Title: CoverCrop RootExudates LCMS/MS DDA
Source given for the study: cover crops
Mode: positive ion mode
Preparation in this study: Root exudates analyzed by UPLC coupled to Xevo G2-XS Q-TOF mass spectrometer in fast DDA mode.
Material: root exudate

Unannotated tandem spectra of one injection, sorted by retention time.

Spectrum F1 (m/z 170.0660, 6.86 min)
strong (>30%): 93.057
medium (5-30%): 92.053 128.063 152.065 168.080
weak (<5%): 92.048 94.072

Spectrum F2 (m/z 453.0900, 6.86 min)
strong (>30%): 149.024 207.066 229.047 265.108
medium (5-30%): 171.005 171.016 208.070 230.053 266.112

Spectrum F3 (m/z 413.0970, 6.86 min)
strong (>30%): 149.024 189.055 297.040
medium (5-30%): 207.065 298.043 355.081

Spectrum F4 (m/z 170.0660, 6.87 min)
strong (>30%): 93.058
medium (5-30%): 65.043 88.985 92.050 93.066 94.067 115.059 128.067 152.058 153.068 154.065 156.079 156.094 168.081
weak (<5%): 154.058 154.074

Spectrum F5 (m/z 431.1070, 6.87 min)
strong (>30%): 149.023 207.066 297.040
medium (5-30%): 189.055 208.070 265.107 355.083
weak (<5%): 298.046

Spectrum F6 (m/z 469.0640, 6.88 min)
strong (>30%): 93.075 130.163 133.031 149.022 149.028 183.104 189.062 207.055 207.068 209.164 245.043 288.119 297.042 352.999 354.200 387.243 388.304 419.141
medium (5-30%): 114.097 197.086 374.127 438.337

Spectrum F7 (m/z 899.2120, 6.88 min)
strong (>30%): 899.207
medium (5-30%): 469.082
weak (<5%): 411.043 470.085 881.190

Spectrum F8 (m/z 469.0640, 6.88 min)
strong (>30%): 100.934 149.027 149.099 199.095 207.061 239.126 245.057 246.052 254.214 255.063 339.269 351.170 352.194 353.000 357.058 371.222 387.184 411.034 411.082 429.060 431.312 451.237

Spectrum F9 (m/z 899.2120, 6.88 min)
strong (>30%): 899.207
medium (5-30%): 469.082
weak (<5%): 352.995 470.088 675.144 881.178 881.217 882.197

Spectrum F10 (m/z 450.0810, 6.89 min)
strong (>30%): 149.025 207.066 352.997 411.038
medium (5-30%): 189.058 204.982 207.082 208.067 209.070 209.080 245.014 245.025 265.103 265.116 266.109 297.037 297.053 354.003 355.078 355.096 357.088 412.041

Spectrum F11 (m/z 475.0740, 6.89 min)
strong (>30%): 229.051 417.058
medium (5-30%): 171.003 171.011 210.997 251.023 251.037 265.109 266.118 269.041 270.050 359.019 373.065 418.062 447.140 447.152 447.167
weak (<5%): 114.090 161.062 207.062

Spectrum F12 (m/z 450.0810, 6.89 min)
strong (>30%): 149.025 207.064 352.998 411.042
medium (5-30%): 121.033 150.030 204.980 207.075 208.071 210.157 265.107 271.029 297.046 298.049 324.981 353.996 355.085 357.089 368.971
weak (<5%): 167.030 299.047 412.039

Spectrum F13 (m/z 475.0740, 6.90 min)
strong (>30%): 229.049 417.057
medium (5-30%): 171.009 189.062 207.063 251.031 265.106 268.232 269.045 294.961 359.013 359.284 373.082 418.061
weak (<5%): 208.075 210.147 230.054

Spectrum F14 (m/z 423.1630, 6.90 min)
strong (>30%): 298.108
medium (5-30%): 135.084 139.049 299.108
weak (<5%): 219.112 406.207

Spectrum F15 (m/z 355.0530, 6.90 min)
strong (>30%): 149.026 297.040
medium (5-30%): 114.094 115.055 121.030 133.033 141.119 179.062 286.145 298.044 298.058
weak (<5%): 151.913 181.082 189.051

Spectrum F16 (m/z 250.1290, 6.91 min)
strong (>30%): 207.109 234.131 235.140
medium (5-30%): 93.075 144.106 152.111 165.131 168.104 176.127 179.039 194.094 195.112 196.121 207.100 220.120 232.958 234.141 235.127 235.151 236.123 236.139 248.151

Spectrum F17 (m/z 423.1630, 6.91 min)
strong (>30%): 180.109 195.153 298.106 298.118
medium (5-30%): 123.116 133.049 149.030 182.109 204.986 207.139 227.110 242.047 250.773 253.097 291.225 299.119 305.130 324.140 341.102 348.196 373.291 383.209

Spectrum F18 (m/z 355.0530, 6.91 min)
strong (>30%): 149.026 297.041
medium (5-30%): 136.116 149.034 189.060 268.137 298.040 298.056
weak (<5%): 153.075 166.126

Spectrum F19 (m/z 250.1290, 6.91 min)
strong (>30%): 235.138 235.148
medium (5-30%): 56.054 79.059 82.078 91.058 95.086 105.042 105.071 125.036 125.060 133.097 149.042 150.133 163.014 193.057 207.100 208.114 220.110 235.094 236.145 245.133

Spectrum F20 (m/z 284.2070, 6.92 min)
strong (>30%): 240.233
medium (5-30%): 183.176
weak (<5%): 109.101

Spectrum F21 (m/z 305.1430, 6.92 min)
strong (>30%): 129.014 129.022 129.073 140.084 145.044 146.080 153.076 167.091 176.149 178.123 223.872 224.146
medium (5-30%): 68.997 97.003 113.043 133.030 139.011 160.979 167.121 195.113 260.157 265.111

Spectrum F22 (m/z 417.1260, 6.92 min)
strong (>30%): 149.023 207.072 229.044
medium (5-30%): 109.066 171.009 179.131 189.055 197.063 203.154 207.054 208.083 224.201 229.053 229.150 251.131 259.192 261.154 310.175 319.105 331.109 334.853 336.196

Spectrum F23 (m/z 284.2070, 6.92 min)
strong (>30%): 240.232
medium (5-30%): 200.138 240.249
weak (<5%): 269.232

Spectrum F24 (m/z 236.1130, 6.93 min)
strong (>30%): 221.121
medium (5-30%): 220.119 222.125
weak (<5%): 208.113

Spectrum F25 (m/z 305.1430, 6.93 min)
strong (>30%): 121.004 133.109 135.108 141.037 149.103 181.068 183.080 189.024 206.053 206.096 224.147 287.258 291.201
medium (5-30%): 113.038 121.102 129.072 197.080 215.033 232.117 236.125 277.265 288.154

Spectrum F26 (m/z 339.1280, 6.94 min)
strong (>30%): 211.092 257.131
medium (5-30%): 109.065 112.041 113.016 123.077 132.058 132.083 239.158 247.112 253.113 257.145 257.190 258.134 265.143 282.093 322.266
weak (<5%): 119.049 169.047 177.137 203.163 280.090

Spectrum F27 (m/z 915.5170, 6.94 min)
strong (>30%): 915.515
medium (5-30%): 413.125
weak (<5%): 360.174 427.012 443.070 454.124 487.052 487.239 535.214 631.460 651.252 655.217 753.617 777.426 795.834 827.809 856.323 870.240 897.170 897.193 898.160 899.109

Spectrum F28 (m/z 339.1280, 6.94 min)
strong (>30%): 211.087 257.129 257.140 258.128 293.155 298.169
medium (5-30%): 113.026 145.074 151.061 173.096 183.067 197.079 197.171 211.098 213.005 213.028 214.104 214.114 219.101 251.131 305.203 322.329

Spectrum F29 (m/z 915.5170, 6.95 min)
strong (>30%): 915.514
medium (5-30%): 840.124
weak (<5%): 270.877 413.130 427.016 428.007 429.014 454.137 469.184 485.060 487.041 542.324 637.367 740.325 754.210 811.112 839.133 870.314 897.165 897.822 898.155 898.567

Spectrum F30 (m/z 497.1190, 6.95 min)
strong (>30%): 251.092 263.145
medium (5-30%): 144.079 149.022 149.130 165.092 235.179 244.109 252.094 265.108 266.123 294.113 319.195 352.995 364.030 368.141 387.268 393.042 411.043 415.229 424.168 424.748

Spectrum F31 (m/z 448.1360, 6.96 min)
strong (>30%): 149.024 207.066
medium (5-30%): 208.078 225.198 265.109 297.038 355.083 413.121
weak (<5%): 189.056 189.066 265.122 297.050

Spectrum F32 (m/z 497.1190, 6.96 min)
strong (>30%): 114.097 153.096 207.062 207.074 218.993 247.096 251.094 251.104 251.115 265.108 266.212 274.238 313.153 326.157 331.042 339.012 415.109 436.343 464.276 474.730 479.262
medium (5-30%): 411.032

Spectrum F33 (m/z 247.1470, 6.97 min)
strong (>30%): 124.088 145.110 148.085 161.102 173.134 202.153 220.129 225.138 233.136
medium (5-30%): 124.079 128.066 134.100 158.115 161.048 164.984 175.114 194.111 205.092 206.161 208.070 233.099 245.127

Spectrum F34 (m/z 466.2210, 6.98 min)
strong (>30%): 99.045 114.098 144.051 152.110 171.043 181.054 209.098 222.169 232.111 251.100 273.129 282.157 309.905 343.169 345.228 349.190 385.218 425.113 430.241 443.170 451.126 458.713

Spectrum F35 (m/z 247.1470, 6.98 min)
strong (>30%): 124.088 233.119
medium (5-30%): 67.057 77.035 91.052 91.058 105.027 105.070 107.093 116.050 119.082 121.051 135.114 149.028 150.092 163.129 166.089 205.089 206.151 207.031 207.157 219.100

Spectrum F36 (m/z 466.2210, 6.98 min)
strong (>30%): 83.081 120.048 121.065 133.098 138.140 187.156 194.113 202.105 231.086 232.217 235.095 279.146 291.072 293.083 300.125 300.169 307.079 370.112 377.186 385.152 403.156 425.270

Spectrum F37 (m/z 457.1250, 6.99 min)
strong (>30%): 341.067
medium (5-30%): 149.025 189.058 193.050 207.075 233.082 297.039 342.066
weak (<5%): 233.216 247.100

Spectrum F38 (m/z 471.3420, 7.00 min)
strong (>30%): 247.180
medium (5-30%): 149.026 265.112 337.177
weak (<5%): 233.085 248.182

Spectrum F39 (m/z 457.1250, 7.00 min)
strong (>30%): 341.068
medium (5-30%): 149.019 149.027 189.056 189.064 193.048 193.058 207.074 233.080 247.100 297.038 342.071 399.105
weak (<5%): 189.047 207.064 325.074 399.124 400.110

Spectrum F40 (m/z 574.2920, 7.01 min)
strong (>30%): 133.083 133.091 175.132 204.158 209.149 233.175 264.052 265.118 267.101 303.167 479.338 516.271 517.270 529.837 547.250 552.326 557.268 565.798
medium (5-30%): 268.208 280.139 376.210 538.407

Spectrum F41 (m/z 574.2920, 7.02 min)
strong (>30%): 87.047 103.083 115.074 117.088 175.134 175.148 209.139 210.118 397.323 409.116 441.246 455.301 461.147 503.221 534.284 538.199 545.303 545.782 557.267 557.348 565.133 565.791

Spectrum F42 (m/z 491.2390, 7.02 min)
strong (>30%): 148.075 171.035 202.835 234.127 247.136 267.124 271.039 333.177 349.067 350.285 351.194 371.171 379.274 389.216 391.102 392.133 409.150 417.141 418.178 435.327 457.147 457.293

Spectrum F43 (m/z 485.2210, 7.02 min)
strong (>30%): 485.222
medium (5-30%): 121.067 133.080 133.090 135.082 193.119 204.108 261.107 313.062 314.192 405.272
weak (<5%): 99.049 149.027 177.114 194.154 213.065 223.068 293.157 335.171 351.038 413.230 440.192

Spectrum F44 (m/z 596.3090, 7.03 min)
strong (>30%): 596.309
medium (5-30%): 58.962 145.106 155.124 191.108 207.072 234.182 243.020 285.153 341.047 368.709 372.166 374.903 399.216 403.714 470.226 480.279 513.192 542.995 567.823 583.342 587.317

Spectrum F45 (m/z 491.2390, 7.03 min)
strong (>30%): 109.101 150.035 151.030 167.127 189.059 193.049 235.151 280.093 280.149 311.143 341.063 350.162 353.088 388.704 402.202 407.145 410.246 413.339 429.269 462.755 473.209 473.248

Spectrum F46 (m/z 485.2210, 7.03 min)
strong (>30%): 89.058 99.047 121.069 122.065 123.088 133.091 165.090 177.112 187.038 207.062 217.123 233.076 257.163 265.185 270.222 285.058 299.154 311.152 311.205 389.168 417.689 463.239

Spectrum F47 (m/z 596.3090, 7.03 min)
strong (>30%): 138.108 163.110 191.123 207.067 289.190 319.161 324.159 368.157 371.050 375.194 454.255 455.004 455.206 459.724 472.221 482.780 507.604 510.216 515.161 536.272 567.312 587.823

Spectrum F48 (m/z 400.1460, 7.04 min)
strong (>30%): 382.163
medium (5-30%): 275.090 282.148 301.174 383.166
weak (<5%): 135.084 400.141

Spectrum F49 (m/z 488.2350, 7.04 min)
strong (>30%): 125.060 133.099 164.087 193.178 207.025 257.170 265.105 265.124 291.066 316.197 349.066 349.196 355.085 368.113 396.215 399.149 417.252 427.204 448.796 452.244 468.830 470.255

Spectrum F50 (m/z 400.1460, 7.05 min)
strong (>30%): 382.166
medium (5-30%): 275.085 282.153 359.212 383.166

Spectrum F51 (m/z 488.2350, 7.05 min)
strong (>30%): 133.090 157.104 207.063 393.211 482.256
medium (5-30%): 89.054 133.102 155.033 196.172 258.056 260.085 277.140 302.111 338.848 379.748 381.052 383.201 388.009 389.185 417.230 429.081 446.354

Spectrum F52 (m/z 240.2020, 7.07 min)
strong (>30%): 81.071 95.085 95.093 109.100 123.119 183.172
medium (5-30%): 71.085 71.091 83.066 83.089 85.101 85.108 123.126 124.122 159.025 169.083 183.107 183.178 210.114 210.126 210.149 222.096

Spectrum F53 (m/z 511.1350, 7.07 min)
strong (>30%): 265.108
medium (5-30%): 207.068 266.114

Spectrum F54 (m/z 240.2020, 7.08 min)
strong (>30%): 95.086
medium (5-30%): 57.071 57.076 67.055 71.086 81.071 84.094 85.102 93.070 97.098 109.098 109.104 123.116 159.019 181.100 183.173 183.182 194.104 200.239
weak (<5%): 110.110 210.139

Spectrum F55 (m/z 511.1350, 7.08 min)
strong (>30%): 265.107
medium (5-30%): 207.063 266.109

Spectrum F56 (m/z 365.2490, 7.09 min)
strong (>30%): 240.235 307.273 307.285
medium (5-30%): 107.088 126.050 126.059 240.202 241.238 262.210 262.223 308.280
weak (<5%): 133.076 201.127

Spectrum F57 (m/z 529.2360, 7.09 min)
strong (>30%): 89.058 208.081 213.152 253.128 265.135 306.149 339.187 353.137 364.160 383.021 414.122 446.282 447.129 449.285 450.724 486.220 501.246 507.239 512.377 516.140 519.306 520.242

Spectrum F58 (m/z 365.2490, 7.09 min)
strong (>30%): 240.236 307.275
medium (5-30%): 81.075 126.047 126.055 183.174 241.237 247.129 262.214 263.213 305.186 306.217

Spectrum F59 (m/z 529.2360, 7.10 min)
strong (>30%): 529.244
medium (5-30%): 112.117 127.049 207.195 232.143 247.248 257.096 265.110 274.158 282.009 303.132 327.106 408.881 412.009 418.743 435.291 455.717 468.290 473.693 485.211 497.266 512.210

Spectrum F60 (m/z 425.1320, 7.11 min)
strong (>30%): 108.045 129.069 201.104 202.026 210.183 220.187 242.242 247.061 248.080 263.112 264.159 277.175 278.149 338.219 338.246 339.222 343.213 344.816 381.131 384.169 385.122 394.299
